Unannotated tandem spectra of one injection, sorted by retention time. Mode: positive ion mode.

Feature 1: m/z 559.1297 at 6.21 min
{299.0557, 2}; {301.0504, 2}; {357.0561, 3}; {557.3969, 2}; {557.4463, 2}; {559.1275, 100}

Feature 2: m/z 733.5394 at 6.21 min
{234.1077, 1}; {302.1690, 1}; {303.2267, 1}; {453.2928, 17}; {454.2946, 5}; {455.3032, 1}; {519.3411, 5}; {520.3511, 1}; {537.3492, 6}; {538.3497, 2}; {575.4962, 1}; {589.5173, 1}; {697.5210, 1}; {698.5267, 1}; {715.5279, 1}; {730.5157, 1}; {731.5236, 8}; {733.5400, 100}

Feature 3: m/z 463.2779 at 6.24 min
{131.0241, 2}; {355.2159, 34}; {356.2200, 10}; {373.2244, 1}; {463.2770, 100}

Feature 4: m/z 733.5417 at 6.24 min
{184.9626, 3}; {355.2143, 4}; {369.2297, 6}; {435.2756, 6}; {453.2905, 20}; {454.3000, 5}; {463.2777, 30}; {464.2806, 7}; {469.2908, 3}; {519.3445, 9}; {537.3463, 10}; {575.5020, 3}; {589.5147, 4}; {679.4964, 4}; {715.5135, 3}; {730.5084, 13}; {731.5259, 54}; {733.5405, 100}

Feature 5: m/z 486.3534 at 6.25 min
{95.0579, 6}; {107.0594, 5}; {109.0385, 9}; {125.1072, 6}; {135.0947, 4}; {145.0789, 5}; {149.1106, 38}; {163.1271, 6}; {191.0891, 17}; {199.1290, 6}; {219.1950, 18}; {220.1971, 5}; {227.1265, 8}; {231.1217, 5}; {245.1387, 16}; {315.2217, 100}; {316.2237, 24}; {333.2329, 4}

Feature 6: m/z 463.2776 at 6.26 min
{131.0240, 2}; {355.2152, 35}; {356.2190, 9}; {373.2270, 2}; {463.2774, 100}

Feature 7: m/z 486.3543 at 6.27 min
{93.0427, 5}; {109.0384, 10}; {121.0771, 7}; {125.1082, 9}; {147.0952, 9}; {149.1098, 37}; {150.1134, 7}; {157.0798, 5}; {163.1272, 6}; {173.0769, 7}; {173.1120, 5}; {191.0871, 18}; {192.0896, 5}; {199.1301, 12}; {219.1939, 23}; {245.1403, 16}; {315.2211, 100}; {316.2224, 20}

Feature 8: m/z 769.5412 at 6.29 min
{187.0193, 7}; {317.2348, 55}; {318.2396, 13}; {481.2884, 100}; {482.2957, 68}; {483.2997, 18}; {769.5408, 42}

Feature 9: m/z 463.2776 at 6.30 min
{184.8678, 6}; {184.9592, 5}; {187.0175, 4}; {299.0499, 4}; {355.2141, 29}; {356.2165, 7}; {463.2774, 100}

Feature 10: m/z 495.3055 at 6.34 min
{123.0163, 3}; {162.0286, 4}; {163.0492, 3}; {184.9618, 3}; {355.2164, 37}; {356.2218, 11}; {493.3846, 2}; {495.3055, 100}

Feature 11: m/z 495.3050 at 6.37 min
{133.0752, 1}; {137.0711, 1}; {163.0497, 1}; {176.0487, 2}; {355.2176, 30}; {356.2176, 4}; {373.2223, 1}; {475.3315, 1}; {493.2919, 2}; {493.3265, 1}; {495.3036, 100}

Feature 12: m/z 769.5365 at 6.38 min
{176.0465, 6}; {184.0539, 6}; {187.0184, 7}; {317.2353, 43}; {318.2421, 7}; {479.2751, 7}; {481.2871, 100}; {482.2950, 46}; {483.2990, 15}; {497.2960, 4}; {766.3860, 4}; {766.5483, 10}; {767.4094, 4}; {767.5578, 9}; {769.5368, 19}

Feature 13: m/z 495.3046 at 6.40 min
{355.2155, 54}; {356.2195, 10}; {396.2411, 4}; {493.2091, 5}; {493.2915, 4}; {493.3914, 4}; {495.3052, 100}

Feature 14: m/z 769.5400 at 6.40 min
{184.0543, 4}; {187.0168, 5}; {317.2345, 34}; {318.2361, 7}; {481.2890, 100}; {482.2934, 55}; {483.2967, 11}; {767.5546, 3}; {769.5402, 13}

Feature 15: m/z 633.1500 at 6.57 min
{151.0880, 2}; {357.0570, 3}; {631.4426, 2}; {633.1487, 100}

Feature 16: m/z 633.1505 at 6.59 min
{95.0588, 3}; {162.0345, 2}; {184.9671, 2}; {223.0495, 3}; {227.0218, 2}; {238.0908, 2}; {277.2025, 2}; {301.0558, 2}; {310.9050, 2}; {355.0676, 3}; {633.1516, 100}

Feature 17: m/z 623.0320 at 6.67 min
{289.9314, 7}; {331.9444, 9}; {351.9518, 5}; {353.9447, 5}; {373.9584, 4}; {393.9630, 15}; {395.9590, 5}; {413.9692, 11}; {415.9671, 12}; {455.9807, 14}; {457.9795, 5}; {475.9909, 16}; {477.9863, 32}; {478.9767, 4}; {540.0032, 78}; {541.0056, 9}; {558.0146, 23}; {623.0313, 100}

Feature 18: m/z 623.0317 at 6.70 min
{289.9311, 7}; {290.9156, 4}; {329.9498, 5}; {331.9431, 11}; {351.9553, 9}; {373.9586, 4}; {393.9643, 23}; {413.9717, 13}; {415.9672, 13}; {455.9828, 24}; {457.9798, 8}; {475.9898, 25}; {477.9838, 37}; {478.9816, 4}; {540.0032, 100}; {541.0059, 10}; {558.0143, 33}; {623.0303, 100}

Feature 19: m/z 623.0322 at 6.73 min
{125.9674, 4}; {269.9260, 5}; {289.9307, 6}; {331.9456, 11}; {333.9391, 5}; {351.9511, 7}; {353.9430, 4}; {393.9646, 19}; {413.9703, 13}; {415.9668, 11}; {455.9845, 17}; {457.9813, 5}; {475.9890, 19}; {477.9855, 35}; {540.0037, 89}; {541.0071, 8}; {558.0154, 30}; {623.0316, 100}

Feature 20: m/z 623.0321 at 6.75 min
{269.9251, 4}; {289.9302, 6}; {291.9280, 4}; {331.9452, 10}; {351.9506, 10}; {393.9632, 19}; {413.9724, 16}; {415.9654, 12}; {455.9807, 16}; {457.9802, 7}; {475.9899, 18}; {477.9870, 30}; {478.9793, 5}; {540.0042, 97}; {541.0065, 6}; {558.0154, 29}; {559.0195, 5}; {623.0310, 100}

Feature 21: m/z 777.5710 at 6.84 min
{184.0536, 10}; {207.9797, 11}; {337.2312, 3}; {437.1801, 4}; {481.7127, 2}; {575.5065, 5}; {589.4753, 3}; {597.4751, 3}; {773.5612, 2}; {777.5723, 100}

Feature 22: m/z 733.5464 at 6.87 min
{64.9452, 4}; {95.0606, 3}; {176.0134, 4}; {176.0445, 4}; {184.0537, 4}; {346.8700, 5}; {435.8276, 3}; {438.1241, 3}; {459.2204, 3}; {474.3747, 4}; {575.5092, 6}; {619.4714, 4}; {620.4747, 4}; {717.4398, 5}; {730.4910, 3}; {731.4667, 3}; {733.5461, 100}

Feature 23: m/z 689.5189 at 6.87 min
{123.0936, 2}; {184.9601, 4}; {192.9925, 2}; {207.1192, 2}; {313.2615, 2}; {354.9864, 2}; {369.1826, 2}; {549.4890, 2}; {575.4983, 3}; {686.4372, 3}; {686.9515, 2}; {689.5203, 100}

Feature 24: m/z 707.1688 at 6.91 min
{251.1132, 2}; {287.1437, 2}; {357.0554, 3}; {367.2402, 2}; {551.3264, 2}; {607.3874, 3}; {613.4676, 2}; {663.4520, 2}; {664.4585, 2}; {703.5159, 3}; {704.4993, 5}; {705.2067, 2}; {705.5132, 9}; {707.1700, 100}

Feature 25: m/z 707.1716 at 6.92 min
{167.0862, 1}; {176.0497, 2}; {202.0294, 1}; {207.0112, 1}; {223.0482, 1}; {300.7921, 1}; {357.0578, 2}; {361.0121, 1}; {367.2393, 2}; {368.2443, 2}; {424.2590, 1}; {437.1880, 2}; {551.3265, 1}; {703.5135, 2}; {704.5244, 3}; {705.4498, 2}; {705.5131, 7}; {707.1713, 100}

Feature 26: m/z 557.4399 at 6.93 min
{162.0287, 2}; {184.8709, 4}; {184.9585, 5}; {242.9315, 2}; {284.8094, 3}; {286.8048, 2}; {557.4363, 100}

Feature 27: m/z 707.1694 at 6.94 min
{176.0474, 3}; {205.0503, 4}; {351.2405, 4}; {358.0608, 3}; {367.2421, 3}; {607.3970, 4}; {613.4828, 3}; {703.5129, 6}; {704.5208, 6}; {705.5219, 15}; {707.1724, 100}

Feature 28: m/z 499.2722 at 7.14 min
{72.0495, 3}; {97.0375, 3}; {158.9418, 4}; {181.0643, 5}; {184.8667, 8}; {197.0604, 3}; {497.2696, 4}; {497.3772, 11}; {499.2711, 100}

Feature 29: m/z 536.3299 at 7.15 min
{147.0947, 7}; {162.0297, 4}; {184.8700, 6}; {253.0285, 64}; {254.0305, 8}; {281.2836, 6}; {282.2664, 38}; {283.2675, 7}; {299.2954, 6}; {309.0951, 87}; {310.0989, 20}; {327.1089, 6}; {365.1597, 100}; {366.1631, 29}; {384.1678, 5}; {421.2250, 21}; {499.2711, 51}; {500.2827, 6}

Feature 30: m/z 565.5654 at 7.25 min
{86.0671, 5}; {175.0378, 4}; {176.0463, 4}; {184.9598, 5}; {281.2833, 17}; {282.2299, 4}; {282.2672, 100}; {283.2743, 18}; {284.2806, 6}; {299.2967, 29}; {300.2943, 6}; {309.3177, 16}; {310.2997, 93}; {311.3031, 32}; {327.3257, 25}; {328.3325, 5}; {563.3735, 4}; {565.5641, 6}

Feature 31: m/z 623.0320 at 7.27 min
{269.9228, 5}; {289.9300, 8}; {291.9255, 4}; {311.9366, 4}; {331.9449, 10}; {351.9521, 12}; {373.9544, 5}; {393.9648, 17}; {413.9710, 10}; {415.9679, 13}; {455.9829, 18}; {457.9765, 5}; {475.9889, 16}; {477.9848, 33}; {540.0038, 92}; {541.0068, 11}; {558.0151, 29}; {623.0311, 100}

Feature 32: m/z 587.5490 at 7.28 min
{184.8686, 1}; {284.7989, 1}; {558.0175, 2}; {585.3741, 1}; {585.4381, 1}; {585.4796, 1}; {587.5478, 100}

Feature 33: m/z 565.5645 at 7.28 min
{176.0474, 4}; {281.2834, 28}; {282.2667, 100}; {283.2690, 23}; {284.2727, 3}; {299.2950, 24}; {300.2996, 4}; {309.3155, 18}; {310.3002, 99}; {311.3028, 26}; {327.3259, 32}; {328.3344, 4}; {562.3982, 3}; {565.5663, 8}

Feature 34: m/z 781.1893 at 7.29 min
{119.0583, 1}; {184.0551, 3}; {207.9811, 5}; {299.0632, 1}; {302.8170, 1}; {309.1218, 1}; {355.0670, 2}; {356.0608, 2}; {357.0558, 2}; {358.0625, 2}; {359.0255, 2}; {373.0961, 1}; {575.4945, 2}; {597.4774, 2}; {599.5033, 2}; {777.5872, 2}; {779.5113, 3}; {781.1913, 100}

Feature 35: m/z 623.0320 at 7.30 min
{289.9324, 5}; {291.9247, 4}; {309.9415, 5}; {331.9442, 8}; {351.9502, 8}; {353.9449, 7}; {393.9662, 19}; {411.9743, 6}; {413.9704, 13}; {415.9669, 14}; {455.9866, 13}; {457.9796, 6}; {475.9896, 19}; {477.9851, 30}; {540.0044, 89}; {541.0058, 8}; {558.0153, 29}; {623.0312, 100}

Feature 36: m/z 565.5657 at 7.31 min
{281.2824, 17}; {282.2672, 98}; {283.2726, 25}; {299.2923, 30}; {300.2944, 6}; {309.3167, 18}; {310.3000, 100}; {311.3029, 21}; {327.3265, 23}; {328.3300, 4}; {565.5628, 7}

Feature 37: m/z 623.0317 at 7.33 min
{267.9293, 4}; {289.9312, 4}; {291.9282, 4}; {331.9429, 8}; {333.9409, 4}; {353.9470, 4}; {393.9625, 17}; {413.9718, 14}; {415.9666, 10}; {455.9854, 16}; {457.9804, 5}; {475.9897, 16}; {477.9846, 30}; {540.0023, 80}; {541.0003, 7}; {558.0144, 23}; {559.0159, 4}; {623.0305, 100}

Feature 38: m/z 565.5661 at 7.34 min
{281.2833, 18}; {282.2671, 89}; {283.2698, 17}; {299.2943, 23}; {300.2968, 7}; {309.3171, 19}; {310.3008, 100}; {311.3038, 20}; {312.3082, 3}; {327.3271, 25}; {328.3282, 6}; {565.5674, 8}

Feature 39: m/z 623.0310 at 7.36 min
{289.9298, 5}; {310.2974, 4}; {311.9378, 4}; {331.9452, 8}; {351.9512, 5}; {353.9465, 5}; {393.9610, 13}; {395.9584, 4}; {413.9700, 15}; {415.9645, 8}; {455.9824, 11}; {457.9807, 4}; {475.9884, 15}; {477.9853, 26}; {540.0035, 84}; {541.0070, 11}; {558.0169, 24}; {623.0312, 100}

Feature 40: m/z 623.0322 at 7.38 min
{289.9336, 5}; {331.9439, 10}; {333.9426, 5}; {351.9502, 8}; {352.9374, 4}; {393.9642, 12}; {395.9587, 4}; {413.9693, 8}; {415.9630, 9}; {455.9825, 13}; {457.9814, 5}; {475.9888, 10}; {477.9854, 23}; {478.9779, 4}; {540.0035, 80}; {541.0091, 7}; {558.0156, 25}; {623.0314, 100}

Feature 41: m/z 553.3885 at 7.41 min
{122.0760, 5}; {184.8712, 8}; {237.0995, 4}; {263.1826, 7}; {313.1702, 100}; {314.1750, 19}; {315.1752, 4}; {385.1716, 4}; {408.0092, 3}; {550.6272, 42}; {551.3524, 76}; {551.6293, 20}; {553.3879, 51}

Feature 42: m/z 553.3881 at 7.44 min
{105.0397, 5}; {122.0728, 7}; {184.8770, 7}; {184.9585, 8}; {223.0828, 6}; {263.1890, 7}; {282.2645, 7}; {313.1692, 64}; {314.1779, 6}; {315.1649, 6}; {335.1988, 5}; {550.6265, 65}; {551.2980, 7}; {551.3528, 100}; {551.6292, 34}; {553.3867, 29}

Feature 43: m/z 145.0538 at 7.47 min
{62.8971, 12}; {77.0100, 12}; {86.0293, 6}; {105.0205, 5}; {121.9421, 19}; {128.0250, 100}; {129.0213, 31}; {145.0531, 14}

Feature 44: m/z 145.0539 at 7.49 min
{62.8988, 14}; {64.8958, 9}; {91.0273, 4}; {121.9419, 16}; {128.0256, 100}; {129.0248, 19}; {130.0174, 5}; {131.9416, 5}; {145.0529, 24}

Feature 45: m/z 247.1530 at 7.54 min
{80.9179, 8}; {83.0316, 6}; {124.0626, 100}; {135.9461, 10}; {148.0630, 13}; {159.0779, 6}; {165.0958, 5}

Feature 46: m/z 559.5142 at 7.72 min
{107.9424, 3}; {160.0164, 4}; {162.0302, 4}; {181.0683, 4}; {184.9580, 5}; {221.0956, 3}; {223.0791, 3}; {230.9939, 4}; {284.8027, 4}; {557.2953, 4}; {557.4352, 10}; {557.4832, 6}; {559.5191, 100}

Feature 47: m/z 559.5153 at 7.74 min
{148.0122, 5}; {162.0316, 6}; {175.0355, 5}; {176.0463, 10}; {184.8646, 5}; {184.9639, 5}; {335.2160, 4}; {346.9635, 4}; {557.4380, 22}; {557.4983, 6}; {559.5143, 100}

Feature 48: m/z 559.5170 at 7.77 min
{124.0614, 4}; {133.9968, 4}; {161.9960, 4}; {162.0220, 4}; {176.0502, 5}; {184.9602, 10}; {273.1686, 4}; {321.1704, 5}; {353.0143, 5}; {557.4321, 15}; {557.4739, 7}; {559.5153, 100}

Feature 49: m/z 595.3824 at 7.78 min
{123.0185, 6}; {133.9959, 9}; {162.0299, 17}; {176.0093, 5}; {176.0467, 7}; {184.8710, 7}; {184.9590, 8}; {257.0086, 5}; {265.0930, 5}; {277.1254, 9}; {309.3274, 5}; {310.2986, 13}; {343.2071, 7}; {465.2366, 5}; {593.3302, 7}; {595.3820, 100}

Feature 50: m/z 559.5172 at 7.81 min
{80.9206, 4}; {86.0677, 4}; {123.0184, 5}; {176.0467, 15}; {184.9583, 7}; {191.0142, 6}; {251.1064, 4}; {557.4376, 12}; {559.5137, 100}

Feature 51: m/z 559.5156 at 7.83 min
{80.9186, 4}; {123.0184, 3}; {132.9635, 3}; {137.0372, 4}; {175.0157, 4}; {176.0462, 11}; {179.0101, 4}; {184.9598, 7}; {218.0583, 4}; {237.1040, 4}; {242.8305, 4}; {391.2344, 4}; {557.4399, 11}; {557.5073, 6}; {559.5154, 100}

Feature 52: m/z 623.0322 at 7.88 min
{133.9935, 5}; {176.0455, 5}; {184.9663, 4}; {291.9315, 4}; {309.9398, 5}; {331.9456, 14}; {351.9510, 8}; {353.9519, 4}; {393.9624, 20}; {413.9681, 17}; {415.9663, 8}; {455.9790, 12}; {475.9915, 17}; {477.9850, 26}; {540.0045, 88}; {541.0092, 14}; {558.0117, 26}; {623.0312, 100}

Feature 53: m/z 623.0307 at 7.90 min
{176.0473, 5}; {186.9444, 5}; {287.9337, 5}; {331.9456, 5}; {351.9522, 5}; {352.9287, 5}; {391.9641, 6}; {393.9662, 21}; {413.9688, 11}; {415.9651, 9}; {455.9839, 17}; {457.9774, 8}; {475.9868, 10}; {477.9848, 20}; {540.0063, 92}; {541.0082, 9}; {558.0141, 25}; {623.0294, 100}

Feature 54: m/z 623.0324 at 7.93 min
{176.0467, 9}; {184.9618, 6}; {289.9313, 7}; {331.9430, 12}; {351.9470, 6}; {353.9443, 8}; {393.9626, 27}; {413.9734, 20}; {415.9674, 17}; {455.9825, 19}; {457.9793, 7}; {475.9951, 21}; {477.9841, 36}; {495.9965, 7}; {540.0043, 89}; {541.0024, 11}; {558.0148, 34}; {623.0323, 100}

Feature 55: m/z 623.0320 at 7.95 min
{162.0307, 6}; {176.0448, 7}; {289.9312, 8}; {331.9438, 11}; {351.9580, 7}; {393.9654, 22}; {395.9645, 6}; {413.9703, 15}; {414.9553, 5}; {415.9673, 13}; {455.9818, 24}; {457.9800, 6}; {475.9895, 19}; {477.9866, 41}; {540.0049, 85}; {541.0101, 9}; {558.0159, 29}; {623.0308, 100}

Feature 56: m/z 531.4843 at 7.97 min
{133.9953, 3}; {162.0298, 6}; {175.0378, 4}; {176.0459, 6}; {184.9587, 9}; {191.0177, 3}; {211.0765, 3}; {426.7946, 4}; {529.3629, 4}; {529.3994, 10}; {531.4824, 100}

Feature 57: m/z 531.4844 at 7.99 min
{162.0266, 13}; {176.0472, 15}; {184.9624, 19}; {192.9921, 10}; {202.0261, 5}; {267.0712, 6}; {341.2013, 8}; {529.3701, 7}; {531.4848, 100}

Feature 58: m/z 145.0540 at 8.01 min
{62.8968, 11}; {64.8972, 5}; {101.0119, 7}; {116.9469, 7}; {121.9411, 17}; {128.0251, 100}; {129.0237, 13}; {131.9395, 7}; {145.0561, 23}

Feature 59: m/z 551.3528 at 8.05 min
{133.9966, 6}; {162.0307, 13}; {176.0479, 15}; {184.9606, 15}; {192.9910, 7}; {284.9005, 5}; {313.1674, 7}; {321.1656, 5}; {549.3749, 8}; {551.3539, 100}

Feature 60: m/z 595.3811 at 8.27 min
{90.9521, 4}; {123.0586, 5}; {132.9608, 5}; {133.9956, 5}; {162.0301, 12}; {163.0326, 4}; {176.0146, 5}; {176.0473, 12}; {184.9616, 10}; {217.0690, 5}; {218.0596, 5}; {226.9360, 4}; {301.0821, 5}; {310.3031, 8}; {311.2844, 5}; {537.3925, 14}; {595.3816, 100}

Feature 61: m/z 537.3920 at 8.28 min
{162.0282, 5}; {176.0481, 10}; {184.9632, 9}; {204.0405, 4}; {281.2791, 4}; {282.2653, 16}; {283.2732, 6}; {299.2923, 3}; {342.1989, 2}; {363.7847, 3}; {369.1934, 3}; {408.7845, 3}; {535.3259, 5}; {537.3929, 100}

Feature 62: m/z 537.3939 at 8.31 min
{80.9182, 2}; {121.0360, 2}; {133.9953, 3}; {162.0286, 2}; {176.0459, 9}; {184.9601, 3}; {204.0485, 2}; {256.2503, 3}; {274.0822, 2}; {281.2792, 2}; {282.2664, 16}; {299.2961, 2}; {363.7838, 2}; {408.7785, 2}; {453.7826, 2}; {535.2755, 2}; {535.3624, 2}; {537.3925, 100}

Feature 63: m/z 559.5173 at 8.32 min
{123.0560, 4}; {162.0300, 9}; {176.0110, 6}; {176.0465, 11}; {184.9630, 13}; {195.0802, 4}; {215.0096, 4}; {226.9294, 4}; {293.1633, 4}; {467.0052, 4}; {557.2781, 4}; {557.4435, 8}; {557.4995, 5}; {559.5162, 100}

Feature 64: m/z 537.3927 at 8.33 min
{90.9492, 1}; {133.9964, 1}; {174.0302, 1}; {176.0115, 2}; {176.0473, 4}; {184.8687, 1}; {184.9604, 3}; {212.9904, 1}; {216.9100, 1}; {254.2339, 2}; {256.2503, 1}; {281.2817, 2}; {282.2677, 9}; {283.2660, 2}; {284.2837, 1}; {299.2924, 2}; {369.1949, 1}; {537.3928, 100}

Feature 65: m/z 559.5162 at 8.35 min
{133.9927, 4}; {162.0292, 8}; {163.0329, 4}; {176.0476, 9}; {184.9612, 10}; {226.9363, 6}; {237.0983, 4}; {341.1936, 3}; {557.4344, 14}; {557.4920, 12}; {559.5150, 100}

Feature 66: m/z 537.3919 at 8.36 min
{133.9935, 4}; {162.0295, 5}; {176.0446, 9}; {184.9604, 8}; {204.0455, 3}; {256.2574, 4}; {260.1056, 2}; {282.2646, 14}; {283.2519, 3}; {341.2029, 3}; {381.8007, 4}; {426.7854, 2}; {466.1873, 3}; {534.3480, 2}; {534.3853, 2}; {535.2539, 3}; {535.3289, 5}; {537.3909, 100}

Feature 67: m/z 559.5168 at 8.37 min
{133.9960, 5}; {162.0303, 9}; {176.0436, 6}; {177.0493, 3}; {184.9618, 7}; {192.9921, 3}; {218.0585, 3}; {338.0476, 3}; {376.7581, 3}; {557.3947, 3}; {557.4312, 11}; {557.5056, 11}; {559.5155, 100}

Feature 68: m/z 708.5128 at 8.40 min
{162.0306, 8}; {176.0483, 19}; {184.9637, 5}; {439.2055, 14}; {495.2630, 67}; {496.2699, 27}; {497.2737, 6}; {551.3258, 98}; {552.3312, 52}; {553.3233, 6}; {607.3923, 100}; {608.3912, 55}; {609.3998, 8}; {663.4540, 93}; {664.4570, 36}; {665.4627, 9}; {705.5229, 6}; {706.5175, 7}

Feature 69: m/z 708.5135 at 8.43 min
{162.0277, 10}; {176.0431, 8}; {192.9910, 4}; {439.2008, 10}; {440.2025, 6}; {495.2650, 85}; {496.2675, 33}; {497.2701, 7}; {551.3269, 100}; {552.3320, 26}; {553.3393, 8}; {607.3899, 96}; {608.3950, 43}; {609.4044, 10}; {663.4529, 59}; {664.4569, 37}; {665.4633, 11}; {705.5046, 5}

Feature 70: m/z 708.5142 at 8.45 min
{133.9988, 4}; {176.0462, 3}; {437.1905, 4}; {439.1968, 14}; {440.2023, 7}; {495.2633, 78}; {496.2686, 26}; {497.2689, 4}; {551.3267, 99}; {552.3293, 35}; {553.3327, 6}; {607.3895, 100}; {608.3933, 51}; {609.4000, 6}; {663.4546, 77}; {664.4579, 33}; {665.4570, 8}; {708.5172, 4}

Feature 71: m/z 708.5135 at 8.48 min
{439.1991, 13}; {495.2617, 70}; {496.2661, 24}; {497.2742, 4}; {551.3270, 100}; {552.3312, 41}; {553.3323, 7}; {607.3900, 91}; {608.3936, 41}; {609.3969, 8}; {663.4547, 83}; {664.4590, 40}; {665.4575, 7}

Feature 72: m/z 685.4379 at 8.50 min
{683.4355, 3}; {685.4373, 100}

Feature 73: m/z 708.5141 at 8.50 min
{439.2002, 15}; {440.2066, 3}; {495.2633, 79}; {496.2658, 26}; {497.2686, 5}; {551.3270, 100}; {552.3303, 40}; {553.3347, 6}; {607.3913, 98}; {608.3953, 43}; {609.3990, 9}; {663.4543, 78}; {664.4593, 42}; {665.4659, 7}

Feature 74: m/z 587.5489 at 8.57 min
{80.9189, 4}; {162.0293, 5}; {162.9775, 3}; {176.0103, 4}; {176.0478, 8}; {182.9477, 3}; {184.9603, 10}; {202.0261, 3}; {242.9222, 3}; {278.9756, 3}; {399.2314, 3}; {437.1815, 3}; {459.3245, 4}; {585.5378, 3}; {587.5480, 100}

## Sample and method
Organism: Clavariadelphus occidentalis
MS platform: impact HD
Study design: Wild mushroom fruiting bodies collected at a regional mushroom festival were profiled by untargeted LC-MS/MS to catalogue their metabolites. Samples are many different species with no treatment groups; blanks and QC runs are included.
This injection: setting: wild collected, mushroom festival, rural; extract: methanol; material: mushroom fruiting body tissue
Dataset: Mount Pisgah Mushrooms 2019 Samples
MassIVE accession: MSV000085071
